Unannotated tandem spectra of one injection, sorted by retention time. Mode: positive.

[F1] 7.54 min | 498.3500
479.3778	100%
184.0960	24%
480.3021	23%
185.0526	7%
104.1057	6%
105.1033	2%

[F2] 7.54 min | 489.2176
433.1124	100%
377.0670	53%
471.4426	3%

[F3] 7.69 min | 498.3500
184.0736	100%
104.1069	47%
185.0772	36%
498.3460	30%
186.0780	28%
105.1102	14%
480.3357	11%

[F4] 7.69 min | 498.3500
480.3964	100%
479.4469	55%
184.1131	25%
185.0631	9%
104.1301	7%
478.4621	5%
186.0883	5%
105.1206	3%
481.1780	3%

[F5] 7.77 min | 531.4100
184.0736	100%
104.1070	44%
185.0772	37%
531.4064	28%
186.0781	26%
105.1102	13%
513.3961	12%
348.3411	2%

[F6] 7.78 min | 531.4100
513.4391	100%
512.4593	70%
184.0447	27%
185.0707	11%
186.0774	5%
511.5033	4%

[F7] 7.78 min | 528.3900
184.0736	100%
104.1070	41%
528.3937	37%
510.3831	11%

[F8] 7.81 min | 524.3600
506.3667	100%
505.4117	57%
184.0453	27%
185.0275	11%
524.3575	6%
186.0599	5%
504.4090	4%

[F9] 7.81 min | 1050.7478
184.0737	100%
104.1070	58%
529.3999	47%
522.3568	47%
511.3896	9%
504.3459	9%
523.3594	8%
530.4032	7%
258.1107	3%
185.0774	3%

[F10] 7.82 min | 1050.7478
522.3610	100%
529.4281	96%
625.4635	44%
632.5203	42%
511.4214	15%
504.3481	14%
536.3858	7%
543.4464	7%
528.5399	5%
523.4374	2%

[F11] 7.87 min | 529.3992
184.0736	100%
104.1070	41%
185.0772	23%
512.3922	10%
105.1102	9%
347.3377	2%

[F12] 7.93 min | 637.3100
581.2437	100%
525.1816	26%
637.3071	25%
393.0873	8%
337.0246	2%

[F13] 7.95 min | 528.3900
184.0737	100%
528.3943	63%
104.1070	50%
510.3841	15%
345.3284	2%

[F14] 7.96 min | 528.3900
510.4248	100%
528.3943	38%
511.3795	25%
184.0472	18%
493.4566	4%
472.1828	3%
470.3715	3%
520.1708	2%

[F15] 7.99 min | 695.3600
677.5256	100%
686.8165	74%
634.4835	54%
635.4355	50%
637.3079	40%
565.3779	36%
449.3308	26%
678.6097	26%
521.4578	25%
595.3587	23%

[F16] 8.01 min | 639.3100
583.2497	100%
527.1869	28%
582.2465	20%
639.3113	17%
526.1837	14%
394.0898	8%
395.0930	7%
393.0879	4%
338.0287	3%
337.0242	3%

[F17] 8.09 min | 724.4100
574.4509	100%
617.9706	78%
517.4219	68%
675.0102	37%
476.4069	26%
533.3846	20%
659.0283	15%
707.4594	13%
706.5123	13%
375.8096	13%

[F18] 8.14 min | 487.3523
469.3448	100%
346.3114	21%
426.2987	3%
470.2462	2%

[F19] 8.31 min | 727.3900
669.3899	100%
709.4373	8%
597.4284	5%
667.3843	5%
639.4443	3%
655.5336	3%
337.2405	2%
653.5106	2%
425.2693	2%
651.5262	2%

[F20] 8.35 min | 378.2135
319.1898	100%
378.2153	22%
360.2542	6%
361.2493	5%
320.1719	4%
99.0269	4%
157.1149	2%
115.0863	2%
97.0819	2%
318.3145	2%

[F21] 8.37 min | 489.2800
319.1956	100%
400.9849	96%
471.4203	53%
283.1156	36%
123.0798	35%
113.0611	30%
181.0839	28%
193.1874	27%
169.0859	27%
471.3091	27%

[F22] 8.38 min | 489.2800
471.3345	100%
472.2638	39%
480.8121	30%
401.1148	29%
429.3006	25%
359.2858	17%
431.3138	15%
445.2976	12%
319.1952	11%
453.3007	11%

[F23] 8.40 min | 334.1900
317.1726	100%
316.2054	70%
101.0687	32%
299.1219	21%
171.1246	17%
169.1474	17%
99.0830	16%
109.0164	15%
97.0046	15%
157.1735	15%

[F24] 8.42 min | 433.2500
415.3309	100%
377.0677	85%
416.2548	56%
375.2147	13%
373.3590	12%
321.0704	10%
397.3852	10%
345.2793	8%
319.3133	6%
289.2700	5%

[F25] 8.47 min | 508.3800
508.3765	100%
104.1108	29%
490.4611	7%
184.1571	3%
489.5462	3%
491.3037	2%
449.3668	2%
431.4118	2%
448.4277	1%
447.4443	1%

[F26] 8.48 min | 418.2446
360.8399	100%
123.0810	6%
401.3152	5%
109.1010	4%
335.8312	3%
359.8331	3%
363.1736	3%
95.0849	3%
197.0790	3%
243.7964	3%

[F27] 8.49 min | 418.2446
401.3037	100%
359.1615	60%
402.2574	26%
363.3100	14%
331.2438	11%
383.3823	10%
361.4014	9%
373.3177	8%
305.1716	7%
291.2532	6%

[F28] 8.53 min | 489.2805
471.4398	100%
480.8469	45%
472.2950	33%
401.1980	13%
429.2306	12%
454.2835	12%
453.4526	11%
431.2881	11%
359.3259	10%
443.3599	9%

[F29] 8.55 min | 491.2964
474.4583	100%
475.2959	67%
362.2712	42%
473.4752	23%
457.2715	19%
432.4584	19%
123.1593	17%
404.3711	15%
431.8319	14%
447.2518	14%

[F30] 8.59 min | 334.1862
317.1997	100%
316.2140	70%
97.0561	29%
171.1008	27%
101.0488	26%
115.0672	25%
109.0748	24%
169.1409	20%
157.1806	19%
99.0937	18%

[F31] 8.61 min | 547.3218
529.3407	100%
530.3440	45%
487.3005	25%
417.2265	19%
489.2881	10%
433.2975	10%
459.3614	10%
511.4124	10%
512.4028	10%
488.3159	8%

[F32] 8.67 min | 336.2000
318.2075	100%
97.0645	71%
123.0795	52%
99.0433	48%
164.1063	44%
111.0791	39%
258.0422	35%
318.2421	34%
152.0330	33%
239.8721	33%

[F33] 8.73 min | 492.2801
474.5327	100%
475.3314	48%
362.3609	31%
473.4228	28%
432.2296	25%
457.2433	22%
483.7878	14%
456.3835	13%
123.0779	12%
113.0688	11%

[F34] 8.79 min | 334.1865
317.2430	100%
316.3203	50%
169.1152	24%
101.1362	22%
167.1646	20%
171.1809	20%
149.1536	19%
99.1218	19%
299.1946	18%
115.1390	15%

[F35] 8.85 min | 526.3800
508.4550	100%
184.0917	75%
185.0704	31%
507.4678	25%
186.0780	18%
509.4405	11%
506.5196	3%

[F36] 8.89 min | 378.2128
360.3202	100%
361.2195	91%
97.1331	56%
248.2053	55%
157.1719	54%
113.0501	36%
111.1068	35%
141.0402	34%
319.2425	31%
123.0624	30%

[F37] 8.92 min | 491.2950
474.3899	100%
475.2638	68%
362.2585	33%
473.5336	30%
432.3504	26%
457.3186	21%
157.1534	17%
434.3675	13%
456.4912	13%
433.3205	12%

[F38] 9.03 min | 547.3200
529.4443	100%
487.2927	51%
530.4190	40%
417.2030	24%
488.2616	22%
489.2440	15%
512.2748	13%
528.5470	13%
501.4125	11%
511.2933	10%

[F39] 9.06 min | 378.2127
360.2214	100%
361.2873	85%
99.0420	66%
157.1301	48%
115.0731	43%
113.0613	41%
248.2522	34%
97.1272	28%
123.1277	26%
343.2586	25%

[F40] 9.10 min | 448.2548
431.3333	100%
430.3786	54%
318.1949	37%
413.2727	31%
141.1248	23%
169.1628	22%
290.2230	19%
123.0713	17%
289.2413	17%
403.1296	16%

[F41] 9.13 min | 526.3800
507.4374	100%
508.3758	64%
184.0750	29%
185.0606	10%
506.5772	3%
186.0550	3%

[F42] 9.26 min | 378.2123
360.2868	100%
361.1777	89%
113.1352	48%
99.0811	42%
115.0445	37%
157.0692	36%
123.1388	35%
141.1331	30%
248.1631	27%
318.2554	26%

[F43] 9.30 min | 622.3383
562.3318	100%
604.5045	33%
605.4133	15%
563.3176	15%
613.1711	10%
603.5358	8%
503.3127	8%
506.3990	8%
184.1733	8%
587.4838	6%

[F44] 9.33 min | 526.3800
508.3746	100%
184.0927	16%
509.3283	8%
507.4341	6%
185.1519	5%
506.3639	5%
186.0596	4%

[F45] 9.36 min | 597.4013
219.1582	100%
580.4374	19%
579.7143	11%
524.3493	5%
537.1353	4%
578.5298	2%
467.2773	2%
523.5739	2%

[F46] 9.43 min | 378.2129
360.2427	100%
361.2639	96%
157.1097	53%
99.1112	52%
111.1417	40%
113.1259	39%
115.1214	32%
248.2607	30%
343.2893	22%
141.1847	17%

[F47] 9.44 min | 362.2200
345.2241	100%
344.4111	40%
99.0106	20%
113.1293	14%
157.0591	14%
232.1586	8%
327.1816	7%
343.2727	7%
302.1954	6%
303.2695	6%

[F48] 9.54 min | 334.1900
317.1781	100%
316.3051	57%
97.1161	32%
101.0519	31%
171.2062	27%
169.0927	25%
115.0977	24%
113.1007	18%
149.1305	18%
215.2479	18%

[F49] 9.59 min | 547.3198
529.4450	100%
487.3151	45%
530.4206	44%
417.3522	21%
528.5533	16%
489.2861	15%
459.4186	14%
488.3850	14%
503.4167	11%
511.2004	10%

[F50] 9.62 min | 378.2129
361.1935	100%
360.4009	70%
157.0674	42%
99.1002	40%
123.1189	34%
101.1233	34%
113.1073	33%
97.0622	29%
111.1129	25%
141.1324	25%

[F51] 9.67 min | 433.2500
415.3385	100%
416.2524	55%
373.1341	13%
397.2576	12%
361.2159	11%
321.0523	8%
398.2979	8%
375.2052	7%
389.2782	7%
345.2261	7%

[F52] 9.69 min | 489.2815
471.2947	100%
472.2793	40%
431.2073	30%
401.2465	27%
480.8893	24%
445.3652	18%
359.2231	18%
429.3178	18%
415.1257	18%
283.2001	13%

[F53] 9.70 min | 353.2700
353.2672	100%
265.1423	1%
209.0791	1%
223.0937	1%
293.1340	1%
123.0416	1%

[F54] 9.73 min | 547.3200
529.3890	100%
487.3210	36%
530.3099	29%
417.2288	25%
511.2377	20%
459.3196	19%
489.2717	18%
503.3823	15%
512.3105	15%
528.5634	14%

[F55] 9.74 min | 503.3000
503.2972	100%
485.3993	59%
327.2274	46%
467.3916	41%
123.0417	27%
123.0800	23%
133.0864	21%
415.3934	21%
195.0995	19%
321.2127	17%

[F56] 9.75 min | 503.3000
485.4099	100%
486.3543	35%
467.4480	33%
445.3148	18%
415.4022	16%
443.1421	16%
373.2892	13%
484.4038	12%
327.3209	12%
371.2295	10%

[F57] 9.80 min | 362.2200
345.1818	100%
344.3133	34%
99.0846	19%
97.0439	13%
113.0594	13%
157.1431	10%
316.3760	7%
123.0638	7%
115.1077	7%
101.1139	6%

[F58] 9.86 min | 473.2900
417.2193	100%
361.1572	33%
473.2950	31%
123.0416	9%
255.1224	6%
267.1217	4%
195.1000	4%
113.0608	4%
305.0952	4%
197.0794	4%

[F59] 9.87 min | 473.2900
417.2541	100%
455.4232	31%
456.3563	27%
343.1541	11%
413.2684	11%
385.1407	8%
454.7481	8%
415.2614	7%
269.1754	7%
438.3646	6%

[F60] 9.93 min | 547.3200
529.4421	100%
530.3337	54%
487.3925	32%
417.3156	25%
489.3677	19%
528.4993	18%
512.3747	14%
511.3652	14%
538.7037	13%
459.4347	13%

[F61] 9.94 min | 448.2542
431.2717	100%
430.4125	58%
318.3140	34%
413.2675	26%
169.1243	23%
123.0494	18%
99.1008	17%
115.0787	16%
290.1963	16%
204.2058	13%

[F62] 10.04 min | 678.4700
184.0239	100%
661.4402	24%
660.5015	5%
548.3456	3%
618.4261	3%
643.4181	3%

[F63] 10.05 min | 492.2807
474.3975	100%
475.2640	93%
362.3198	47%
457.2276	31%
432.2926	28%
473.5216	27%
483.8395	24%
113.1111	23%
157.0562	19%
123.1528	19%

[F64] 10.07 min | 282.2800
265.2730	100%
247.2569	56%
264.2256	10%
212.2637	4%
198.2155	4%
226.2038	4%
163.1853	4%
184.1945	4%
151.1622	3%
149.1584	3%

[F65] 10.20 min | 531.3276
513.3927	100%
514.3005	53%
401.1451	47%
471.3911	46%
473.2305	37%
443.2607	25%
341.2145	23%
496.2749	22%
495.2797	20%
512.7756	19%

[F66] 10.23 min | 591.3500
573.4176	100%
574.4465	53%
531.2747	31%
461.2484	27%
533.2439	24%
503.3113	18%
556.3430	17%
582.6400	15%
547.2941	14%
555.3394	13%

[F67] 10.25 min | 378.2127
360.2554	100%
361.2726	87%
99.1207	52%
97.0987	49%
113.1007	41%
115.1397	37%
157.0918	32%
123.1152	29%
111.1421	29%
248.2550	28%

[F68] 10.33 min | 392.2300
375.1896	100%
374.3209	79%
113.0223	31%
357.2300	30%
280.2498	25%
149.1296	21%
157.1728	20%
97.1153	17%
99.1231	17%
279.1019	17%

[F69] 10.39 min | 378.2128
361.2524	100%
360.3520	94%
99.1360	57%
248.1571	46%
157.1580	46%
115.0789	43%
123.1669	39%
343.2432	38%
318.2399	34%
141.1523	23%

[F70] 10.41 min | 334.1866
317.1701	100%
316.2071	69%
97.0882	33%
101.0439	30%
99.0617	28%
171.1274	27%
169.1714	25%
113.0834	21%
115.1309	18%
109.1148	17%

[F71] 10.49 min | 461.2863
443.3535	100%
444.3373	37%
401.2754	16%
403.3683	14%
425.3148	12%
426.3160	9%
417.2201	9%
373.3562	8%
255.1714	8%
141.1405	7%

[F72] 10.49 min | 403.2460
283.2635	100%
174.1489	37%
284.2671	25%
269.2481	14%
313.3003	7%
384.2294	5%
311.2955	5%
347.1408	4%
197.0773	4%
156.1378	3%

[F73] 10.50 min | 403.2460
283.2441	100%
385.2977	97%
329.1539	87%
386.3085	42%
284.2570	31%
343.2468	19%
269.2890	15%
361.3251	13%
345.2240	12%
384.4195	11%

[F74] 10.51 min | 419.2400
360.8398	100%
179.1179	8%
123.0802	6%
180.1218	6%
123.1170	5%
401.3246	4%
412.5010	4%
109.1001	4%
161.1069	4%
137.1075	4%

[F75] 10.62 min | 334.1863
317.1498	100%
316.2921	69%
97.0894	35%
101.0587	32%
215.1488	24%
113.1176	22%
115.1257	22%
99.1265	22%
169.1833	22%
157.1179	21%

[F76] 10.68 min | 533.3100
515.3212	100%
524.7779	47%
516.3374	42%
473.2645	29%
475.1324	20%
497.3389	17%
403.3018	16%
445.1499	15%
479.7483	11%
498.3684	10%

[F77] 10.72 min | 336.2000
318.2322	100%
319.2544	44%
300.2159	15%
276.3114	14%
278.1876	13%
123.1542	12%
301.2547	10%
222.2098	9%
164.1667	9%
99.0306	8%

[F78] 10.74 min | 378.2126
360.1519	100%
99.0957	72%
361.2227	72%
343.2088	58%
248.1381	48%
157.0338	48%
115.1453	40%
113.0524	36%
141.0437	35%
97.0685	31%

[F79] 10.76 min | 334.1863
317.2056	100%
316.1734	82%
115.1525	29%
171.2041	28%
101.1281	28%
123.0451	22%
113.1063	21%
99.1295	21%
215.1753	20%
157.1806	18%

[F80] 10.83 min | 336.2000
318.2077	100%
97.0653	87%
123.0806	58%
131.0703	50%
113.0600	44%
222.1516	41%
327.4034	37%
224.2800	36%
161.1216	34%
199.9160	33%

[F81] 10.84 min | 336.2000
318.1988	100%
319.2567	59%
276.2335	22%
222.2045	17%
123.0765	15%
115.0410	14%
97.1178	14%
248.1974	13%
300.2570	13%
99.0536	12%

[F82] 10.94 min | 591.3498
573.3804	100%
574.3621	64%
533.4024	43%
531.2991	42%
461.2645	31%
503.4007	15%
555.5700	14%
556.3296	13%
517.2672	11%
361.1935	8%

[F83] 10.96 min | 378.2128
360.2816	100%
361.2292	73%
115.0483	70%
99.0275	67%
248.1897	58%
157.0872	46%
111.1102	41%
97.1024	37%
113.0805	30%
123.1111	27%

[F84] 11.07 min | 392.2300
375.1815	100%
149.0330	62%
280.1999	59%
374.3048	59%
113.0357	39%
357.3308	28%
279.1822	24%
150.1562	24%
157.0783	21%
262.1755	15%

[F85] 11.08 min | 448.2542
431.2795	100%
430.4988	55%
318.2170	41%
413.1737	32%
169.1653	29%
429.3976	23%
141.1040	21%
157.0705	19%
99.0689	19%
290.2407	17%

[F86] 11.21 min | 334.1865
334.1872	100%
317.1500	43%
316.2729	29%
113.1468	11%
169.0790	10%
101.1330	9%
215.1364	8%
170.8976	8%
299.1945	8%
99.1056	7%

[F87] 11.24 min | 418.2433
401.3240	100%
402.2516	23%
363.3170	22%
378.4343	18%
360.4413	17%
377.3489	14%
331.3492	11%
375.2466	11%
361.3054	10%
383.3610	10%

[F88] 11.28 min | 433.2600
415.2799	100%
416.2323	66%
373.2377	17%
397.3091	15%
345.1176	14%
313.1800	11%
389.2062	11%
375.2456	9%
320.9243	8%
398.2393	8%

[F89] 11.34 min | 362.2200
345.1575	100%
344.1284	28%
99.0581	15%
113.0805	13%
327.1966	13%
97.0600	11%
302.0812	8%
123.1214	8%
115.0925	7%
157.1006	6%

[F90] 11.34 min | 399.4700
199.0733	100%
299.1627	31%
143.0106	16%
101.0960	11%
123.0418	9%
267.1203	7%
381.3155	6%
209.0800	6%
98.9842	6%
181.0839	5%

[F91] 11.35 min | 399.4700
299.1667	100%
199.0779	12%
381.2746	11%
311.2316	7%
353.3956	4%
269.1947	3%
267.0962	3%
339.1744	2%
255.2258	2%

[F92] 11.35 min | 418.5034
401.2188	100%
359.4230	90%
377.4465	43%
376.4392	38%
400.2597	34%
383.2724	24%
373.3549	10%
341.0908	10%
360.1501	9%
361.1136	8%

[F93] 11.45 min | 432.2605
98.9840	100%
313.3031	76%
113.0589	52%
133.0852	44%
415.3203	36%
350.1241	31%
115.0750	30%
97.0641	28%
413.1494	28%
312.7581	24%

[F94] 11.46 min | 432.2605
415.3214	100%
416.2447	94%
373.2687	25%
375.2425	20%
320.9459	16%
398.2252	16%
397.3137	15%
319.0214	13%
387.4007	10%
345.3379	9%

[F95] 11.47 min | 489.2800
471.3252	100%
377.1548	49%
472.3320	45%
480.9107	43%
317.0398	30%
429.2624	16%
359.1960	15%
431.2506	15%
401.2687	11%
453.4815	10%

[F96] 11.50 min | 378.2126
360.2338	100%
361.2295	100%
99.1115	86%
248.1892	62%
123.1073	48%
157.1141	46%
318.2077	37%
111.0239	33%
113.0530	30%
141.1324	29%

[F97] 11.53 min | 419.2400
360.8396	100%
401.3025	5%
123.0804	4%
109.1015	4%
335.8313	3%
123.1178	3%
359.1812	3%
378.1576	3%
93.0683	2%
355.8201	2%

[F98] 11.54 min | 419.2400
401.2798	100%
402.2060	32%
359.3625	20%
361.1186	18%
373.2228	17%
363.2515	17%
331.2457	15%
358.7268	12%
195.1749	10%
375.2981	10%

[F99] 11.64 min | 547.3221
529.4103	100%
530.3344	51%
487.1823	29%
417.3004	27%
489.3031	19%
528.5178	19%
512.3324	15%
503.2465	15%
511.3748	15%
485.3440	12%

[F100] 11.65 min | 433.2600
415.3194	100%
416.2325	81%
373.2166	17%
321.0717	14%
375.2982	13%
398.1505	11%
322.9744	11%
345.2762	10%
397.1991	10%
405.2018	9%

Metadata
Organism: Homo sapiens
Acquired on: LTQ Velos ETD
Clinical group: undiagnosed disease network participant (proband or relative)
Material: blood plasma
Method: LC-MS/MS lipidomics positive mode
Dataset: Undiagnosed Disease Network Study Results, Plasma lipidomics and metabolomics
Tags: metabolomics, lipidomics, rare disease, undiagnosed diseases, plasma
